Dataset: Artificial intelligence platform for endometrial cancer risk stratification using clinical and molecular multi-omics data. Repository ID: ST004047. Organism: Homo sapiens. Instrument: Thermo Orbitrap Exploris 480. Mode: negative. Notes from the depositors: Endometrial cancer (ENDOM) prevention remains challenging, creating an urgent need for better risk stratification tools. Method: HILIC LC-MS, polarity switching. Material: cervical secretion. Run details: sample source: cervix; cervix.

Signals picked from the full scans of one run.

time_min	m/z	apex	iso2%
5.58	233.078	9.9e5	-
5.58	114.058	3.1e5	-
5.59	101.024	2.6e6	-
5.59	355.125	1.2e6	-
5.59	979.958	5.3e5	-
5.59	956.908	4.5e5	-
5.59	259.003	3.7e5	-
5.59	201.113	3.3e5	-
5.59	115.088	3.1e5	-
5.59	357.109	2.2e5	-
5.61	101.024	2.3e6	-
5.61	88.040	6.5e5	-
5.61	166.013	3.2e5	-
5.62	515.103	4.7e5	-
5.62	72.993	4.2e5	-
5.62	1009.968	3.7e5	-
5.62	190.091	2.6e5	-
5.63	179.056	2.6e6	-
5.63	116.929	1.8e6	-
5.63	201.088	5.3e5	-
5.63	372.189	3.7e5	-
5.64	101.024	1.8e6	-
5.64	87.009	7.4e5	-
5.64	324.168	4.3e5	-
5.64	220.008	3.8e5	-
5.65	189.088	3.1e6	-
5.65	145.062	1.1e6	-
5.65	955.910	5.7e5	-
5.67	116.929	2.2e6	-
5.67	193.986	1.7e6	-
5.67	136.965	8.9e5	-
5.67	241.012	3.8e5	-
5.67	228.028	3.4e5	-
5.67	596.150	2.7e5	-
5.67	147.030	2.6e5	-
5.67	191.020	2.6e5	-
5.67	171.066	2.6e5	-
5.68	502.252	3.2e5	-
5.68	199.036	2.9e5	-
5.68	449.081	2.4e5	-
